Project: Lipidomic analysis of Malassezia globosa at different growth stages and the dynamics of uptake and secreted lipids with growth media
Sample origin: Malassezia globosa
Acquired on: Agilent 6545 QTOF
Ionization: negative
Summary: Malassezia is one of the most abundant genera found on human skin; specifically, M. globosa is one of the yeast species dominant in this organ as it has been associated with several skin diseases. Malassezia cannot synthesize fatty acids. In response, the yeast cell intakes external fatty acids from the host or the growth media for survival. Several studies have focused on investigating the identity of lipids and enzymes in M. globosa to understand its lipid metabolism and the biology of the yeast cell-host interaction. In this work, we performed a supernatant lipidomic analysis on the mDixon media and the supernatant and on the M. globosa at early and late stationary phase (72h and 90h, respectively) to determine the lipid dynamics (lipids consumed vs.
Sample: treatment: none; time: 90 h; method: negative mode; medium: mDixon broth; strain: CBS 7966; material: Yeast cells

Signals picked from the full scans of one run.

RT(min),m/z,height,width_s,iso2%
11.70,722.507,9.5e2,3,-
11.70,529.324,9.3e2,10,-
11.71,697.525,1.1e3,6,-
11.71,689.493,9.4e2,4,-
11.71,245.029,9.9e2,3,-
11.72,721.505,1.2e3,6,-
11.73,629.517,1.1e3,3,-
11.74,698.527,1.0e3,4,-
11.75,149.003,1.5e3,1,-
11.75,615.502,1.5e3,5,-
11.75,247.062,1.2e3,4,-
11.75,173.028,8.7e2,2,-
11.75,189.022,1.0e3,11,-
11.76,701.539,1.9e3,5,-
11.76,123.902,1.7e3,4,-
11.76,656.534,1.3e3,7,-
11.77,174.024,1.6e3,6,-
11.79,217.035,8.9e2,3,-
11.80,231.011,9.3e2,6,-
11.81,147.065,9.3e2,2,-
11.81,415.322,8.8e2,15,-
11.82,112.007,1.6e3,2,-
11.82,339.199,9.7e2,3,-
11.82,746.611,1.7e3,8,-
11.82,579.500,9.0e2,5,-
11.83,731.625,1.4e3,9,-
11.84,174.828,8.6e2,10,-
11.85,134.895,8.7e2,4,-
11.87,553.487,1.8e3,5,-
11.87,156.014,1.4e3,4,-
11.87,175.873,9.8e2,31,-
11.88,935.208,9.4e2,3,-
11.89,233.030,1.1e3,5,-
11.89,709.649,1.8e3,7,-
11.89,284.269,1.5e3,6,-
11.89,958.225,9.1e2,10,-
11.90,502.324,8.7e2,4,-
11.90,263.036,8.7e2,18,-
11.91,930.214,1.5e3,6,-
11.91,934.208,1.5e3,4,-
11.92,961.219,1.0e3,5,-
11.92,247.026,9.2e2,3,-
11.92,504.322,8.9e2,4,-
11.92,959.222,1.1e3,7,-
11.92,159.022,1.1e3,5,-
11.93,275.019,8.9e2,3,-
11.94,885.221,1.7e3,7,64
11.95,615.502,1.1e3,5,-
11.95,884.223,8.6e2,6,-
11.96,339.328,9.8e2,9,-
11.97,461.332,1.2e3,3,-
11.97,206.014,1.1e3,5,-
11.97,105.017,1.7e3,2,-
11.98,262.038,1.2e3,4,-
11.98,160.009,1.0e3,19,-
11.99,168.836,1.2e3,7,-
12.00,202.999,1.2e3,5,-
12.00,186.955,9.1e2,5,-
12.00,161.012,8.6e2,3,-
12.01,177.002,1.2e3,13,-
12.01,623.509,1.1e3,4,-
12.01,221.024,1.1e3,13,-
12.01,176.005,8.8e2,10,-
12.01,201.056,1.1e3,3,-
12.01,104.001,1.0e3,6,-
12.01,459.317,8.7e2,6,-
12.02,113.003,1.5e3,5,-
12.04,175.021,1.7e3,11,-
12.05,220.029,1.4e3,2,-
12.06,530.321,2.0e3,10,-
12.06,128.999,1.2e3,11,-
12.06,136.863,1.1e3,8,-
12.06,699.522,1.3e3,4,-
12.06,532.321,1.1e3,10,-
12.06,231.013,1.0e3,19,-
12.07,218.929,1.6e3,8,-
12.09,116.026,1.4e3,3,-
12.09,654.521,1.3e3,5,-
12.10,529.322,9.7e2,25,-
12.10,656.536,1.0e3,5,-
12.11,655.532,1.5e3,5,-
12.11,174.026,1.1e3,2,-
12.11,219.048,1.1e3,4,-
12.11,230.014,9.2e2,6,-
12.12,313.079,1.2e3,5,-
12.12,218.031,1.8e3,9,-
12.12,206.014,1.2e3,5,-
12.13,239.060,1.6e3,4,-
12.13,1019.226,1.2e3,5,-
12.13,251.020,1.1e3,3,-
12.13,116.928,1.0e3,11,-
12.14,1021.225,1.3e3,3,-
12.15,249.021,1.9e3,12,-
12.15,173.028,9.0e2,3,-
12.16,335.012,1.2e3,3,-
12.17,104.001,1.0e3,11,-
12.17,192.014,9.4e2,4,-
12.19,234.026,1.6e3,2,-
12.20,134.894,1.1e3,12,-
12.20,206.016,8.7e2,3,-
12.21,559.330,1.6e3,36,-
12.21,247.024,1.4e3,18,-
12.21,459.314,9.5e2,8,-
12.22,558.332,1.5e3,13,-
12.23,245.028,1.1e3,11,-
12.24,185.011,8.9e2,4,-
12.24,313.079,8.8e2,3,-
12.25,206.014,1.4e3,17,-
12.26,172.830,1.5e3,4,-
12.27,275.020,9.1e2,7,-
12.27,218.013,9.4e2,11,-
12.28,513.330,1.4e3,8,-
12.30,109.041,9.3e2,11,-
12.32,219.029,1.5e3,4,-
12.32,176.006,8.8e2,3,-
12.35,232.013,1.9e3,6,-
12.35,112.007,1.6e3,1,-
12.35,233.029,1.1e3,5,-
12.36,653.518,1.8e3,5,-
12.36,128.002,9.0e2,3,-
12.36,501.323,9.8e2,3,-
12.37,218.929,1.2e3,2,-
12.38,235.023,1.5e3,10,-
12.38,119.026,9.6e2,6,-
12.39,231.012,1.5e3,4,-
12.39,841.196,1.0e3,5,-
12.40,189.022,9.2e2,8,-
12.40,255.233,1.1e3,4,-
12.41,104.021,9.0e2,9,-
12.41,148.008,1.1e3,5,-
12.43,176.005,9.7e2,9,-
12.44,129.003,1.0e3,6,-
12.45,1036.997,9.0e2,3,-
12.46,246.026,1.4e3,5,-
12.46,461.309,1.1e3,4,-
12.46,278.034,9.4e2,3,-
12.47,207.010,1.5e3,6,-
12.47,230.014,1.1e3,3,-
12.47,221.025,9.4e2,8,-
12.48,191.016,1.7e3,10,-
12.48,159.022,1.0e3,10,-
12.48,1035.787,8.7e2,5,-
12.49,149.004,1.6e3,2,-
12.51,247.023,1.3e3,4,-
12.52,161.025,9.1e2,5,-
12.52,460.313,1.6e3,3,-
12.53,202.999,1.0e3,2,-
12.55,429.305,9.2e2,8,-
12.56,146.012,1.6e3,6,-
12.57,203.034,1.2e3,2,-
12.57,145.049,9.3e2,10,-
12.57,128.002,9.3e2,15,-
12.58,246.026,1.4e3,3,-
12.58,218.014,1.0e3,5,-
12.58,186.956,9.2e2,24,-
12.60,245.029,9.3e2,10,-
12.60,174.828,1.1e3,6,-
12.60,192.015,9.5e2,16,-
12.61,160.009,1.3e3,8,-
12.63,247.023,1.4e3,2,-
12.64,177.016,1.2e3,4,-
12.64,983.993,9.6e2,13,-
12.64,132.020,8.9e2,3,-
12.65,107.025,9.4e2,10,-
12.66,219.029,2.0e3,3,-
12.66,247.026,1.4e3,3,-
12.66,233.029,9.1e2,6,-
12.67,109.041,1.2e3,6,-
12.67,231.012,1.1e3,7,-
12.69,104.021,9.7e2,3,-
12.69,185.011,9.6e2,4,-
12.69,1061.804,9.2e2,5,-
12.71,105.017,1.9e3,4,-
12.71,116.026,9.8e2,3,-
12.72,459.316,9.7e2,8,-
12.73,139.007,1.7e3,4,-
12.73,415.322,8.7e2,9,-
12.74,311.169,1.9e3,5,-
12.74,182.988,1.5e3,4,-
12.74,744.520,1.4e3,4,-
12.74,337.206,1.4e3,3,-
12.74,717.530,9.5e2,4,-
12.75,789.518,1.7e3,3,41
12.75,429.303,1.3e3,3,-
12.75,787.529,1.2e3,3,-
12.75,765.492,1.0e3,5,-
12.75,714.522,1.0e3,3,-
12.75,769.532,9.1e2,3,-
12.76,473.311,1.6e3,4,-
12.76,715.572,1.4e3,4,-
12.76,715.519,1.4e3,4,-
12.76,771.525,1.1e3,4,-
12.76,770.529,9.2e2,3,-
12.76,815.533,9.0e2,3,-
12.76,672.527,8.6e2,4,-
12.76,460.316,1.4e3,6,-
12.76,201.056,1.2e3,4,-
12.76,788.522,1.0e3,4,-
12.76,718.531,9.4e2,4,-
12.76,1263.051,8.7e2,4,-
12.77,175.874,1.1e3,24,-
12.77,129.003,8.8e2,5,-
12.77,186.957,1.3e3,3,-
12.77,723.519,1.2e3,5,-
12.78,128.999,1.0e3,9,-
12.78,485.349,9.8e2,15,-
12.78,217.035,8.7e2,44,-
12.79,247.061,1.1e3,5,-
12.80,202.999,9.1e2,5,-
12.80,247.027,8.9e2,2,-
12.83,128.001,1.0e3,11,-
12.84,168.836,1.1e3,3,-
12.84,160.009,8.8e2,8,-
12.84,501.307,8.8e2,5,-
12.85,105.017,1.4e3,4,-
12.85,107.025,1.2e3,5,-
12.86,190.019,1.8e3,4,-
12.86,221.025,9.8e2,2,-
12.86,262.038,8.9e2,10,-
12.87,462.314,1.0e3,12,-
12.88,173.010,1.6e3,6,-
12.88,461.331,9.7e2,9,-
12.89,154.984,1.0e3,6,-
12.89,513.329,1.5e3,9,-
12.89,792.509,9.9e2,5,-
12.90,771.539,1.6e3,5,-
12.90,812.546,1.2e3,4,-
12.90,713.491,1.1e3,4,-
12.91,740.530,1.5e3,5,-
12.91,798.543,1.3e3,4,-
12.91,757.525,9.3e2,4,-
12.91,353.202,9.1e2,2,-
12.91,457.300,8.6e2,7,-
12.91,337.207,1.8e3,4,-
12.91,743.544,1.7e3,4,-
12.91,1334.052,1.7e3,4,50
12.91,996.743,1.5e3,3,-
12.91,429.304,1.4e3,7,-
12.91,791.508,1.3e3,7,-
12.91,557.459,1.3e3,5,-
12.91,785.539,1.3e3,4,44
12.91,472.314,9.8e2,8,-
12.92,218.928,1.9e3,5,-
12.92,729.618,1.6e3,6,-
12.92,186.956,1.5e3,4,-
12.92,801.536,1.5e3,4,44
12.92,746.612,1.3e3,7,-
12.92,800.540,1.2e3,3,-
12.92,335.013,1.2e3,8,-
12.92,727.534,1.1e3,5,-
12.92,1380.062,1.0e3,3,-
12.92,445.318,9.7e2,3,-
12.92,814.537,1.8e3,5,-
12.92,755.457,1.7e3,2,-
12.92,949.718,1.5e3,2,-
12.92,768.541,1.5e3,3,-
12.92,698.545,1.5e3,5,-
12.92,381.234,1.4e3,4,-
12.92,421.228,1.2e3,4,-
12.92,1338.069,1.0e3,4,53
12.92,1173.762,8.7e2,3,-
12.93,995.741,1.6e3,4,-
12.93,813.543,1.5e3,4,-
12.93,473.312,1.2e3,5,-
12.93,789.533,9.6e2,4,-
12.93,560.332,8.9e2,10,-
12.93,573.379,8.8e2,2,-
12.93,132.923,2.0e3,5,-
12.93,265.149,1.2e3,4,-
12.93,1402.039,9.3e2,4,-
12.94,811.591,1.1e3,2,-
12.95,558.332,1.6e3,23,-
12.95,517.322,1.3e3,30,-
12.95,503.323,8.7e2,5,-
12.97,159.033,1.1e3,3,-
12.99,132.013,1.7e3,4,-
13.00,246.065,1.1e3,6,-
13.02,262.039,9.6e2,4,-
13.02,104.001,1.3e3,4,-
13.03,173.028,8.7e2,9,-
13.04,189.022,9.6e2,25,-
13.06,206.014,1.2e3,6,-
13.07,172.831,1.3e3,7,-
13.08,532.321,9.3e2,11,-
13.08,147.065,8.7e2,8,-
13.08,780.602,1.3e3,3,-
13.08,245.029,1.0e3,8,-
13.11,159.023,9.6e2,5,-
13.13,219.049,1.7e3,5,-
13.13,161.009,9.2e2,4,-
13.15,177.002,1.7e3,4,-
13.15,255.233,1.2e3,2,-
13.16,158.028,8.7e2,3,-
13.18,235.024,1.7e3,3,-
13.18,119.025,1.0e3,3,-
13.19,557.460,9.3e2,5,-
13.20,128.998,1.4e3,9,-
13.20,221.009,8.7e2,8,-
13.20,416.325,9.1e2,5,-
13.21,207.011,1.7e3,3,-
13.21,129.004,1.2e3,2,-
13.22,149.004,1.3e3,7,-
13.23,105.017,1.6e3,2,-
13.23,231.013,1.3e3,2,-
13.23,1035.237,9.8e2,5,-
13.24,219.011,9.0e2,7,-
13.26,1004.231,1.4e3,5,-
13.26,1032.237,1.1e3,5,-
13.26,107.025,9.9e2,11,-
13.27,473.402,1.5e3,8,-
13.27,136.863,9.5e2,4,-
13.27,471.381,9.3e2,4,-
13.28,201.055,9.9e2,8,-
13.28,219.049,1.5e3,3,-
13.29,221.024,1.1e3,6,-
13.29,102.004,1.0e3,2,-
13.29,200.060,9.0e2,6,-
13.30,644.537,1.2e3,5,-
13.32,105.017,1.3e3,17,-
13.32,193.012,8.7e2,4,-
13.33,170.833,1.4e3,10,-
13.33,112.007,1.4e3,3,-
13.33,201.055,9.0e2,4,-
13.34,218.053,8.7e2,17,-
13.35,959.240,1.5e3,5,57
13.35,247.061,1.2e3,9,-
13.37,177.016,1.2e3,6,-
13.37,1093.244,1.2e3,4,-
13.37,129.003,9.4e2,6,-
13.37,165.041,1.6e3,3,-
13.39,1094.245,1.3e3,4,-
13.39,239.061,8.9e2,7,-
13.39,116.928,1.0e3,5,-
13.40,159.021,1.0e3,4,-
13.41,206.014,1.3e3,10,-
13.41,134.895,8.7e2,4,-
13.43,176.020,1.1e3,9,-
13.44,203.034,9.6e2,9,-
13.44,102.005,9.8e2,4,-
13.48,245.029,1.0e3,6,-
13.49,156.014,1.3e3,7,-
13.49,221.024,1.0e3,9,-
13.50,175.873,1.0e3,6,-
13.51,202.999,9.8e2,8,-
13.52,247.024,1.5e3,21,-
13.52,219.029,1.4e3,22,-
13.53,805.985,8.8e2,6,-
13.54,116.026,9.2e2,10,-
13.56,191.016,1.9e3,14,-
13.56,123.902,1.7e3,4,-
13.57,159.021,1.1e3,7,-
13.57,1175.779,1.1e3,9,-
13.59,245.030,9.1e2,21,-
13.59,221.009,9.3e2,9,-
13.60,107.025,1.1e3,12,-
13.62,217.035,1.0e3,2,-
13.63,136.862,1.3e3,2,-
13.63,200.059,9.7e2,2,-
13.63,219.010,9.5e2,17,-
13.65,132.923,1.8e3,5,-
13.65,274.021,8.9e2,7,-
13.66,161.005,1.0e3,6,-
13.66,193.011,9.1e2,3,-
13.66,168.836,1.2e3,3,-
13.67,245.027,1.1e3,2,-
13.67,262.038,1.1e3,5,-
13.69,192.016,9.2e2,10,-
13.70,220.028,1.5e3,3,-
13.72,159.023,1.0e3,6,-
13.73,471.383,1.0e3,3,-
13.73,134.865,1.9e3,5,-
13.74,136.863,9.5e2,5,-
13.75,119.025,9.8e2,5,-
13.75,109.041,9.7e2,8,-
13.78,582.513,1.7e3,6,-
13.79,145.049,1.0e3,9,-
13.79,915.213,1.0e3,6,65
13.80,105.017,1.6e3,9,-
13.80,129.003,1.2e3,3,-
13.80,218.015,8.8e2,2,-
13.81,246.028,1.0e3,5,-
13.82,186.957,1.0e3,6,-
13.82,161.012,8.8e2,3,-
13.83,160.009,1.1e3,12,-
13.83,139.007,1.1e3,3,-
13.83,104.000,1.4e3,2,-
13.83,339.328,9.2e2,7,-
13.84,247.062,1.2e3,8,-
13.86,206.013,8.7e2,3,-
13.87,235.023,1.5e3,12,-
13.87,1096.859,9.9e2,4,-
13.87,655.533,8.7e2,7,-
13.88,231.013,1.1e3,11,-
13.89,1095.859,1.6e3,5,-
13.90,1007.899,1.3e3,5,36
13.91,221.024,9.3e2,10,-
13.92,219.031,1.1e3,2,-
13.95,532.321,1.2e3,17,-
13.96,128.999,1.2e3,14,-
13.98,969.006,9.0e2,4,-
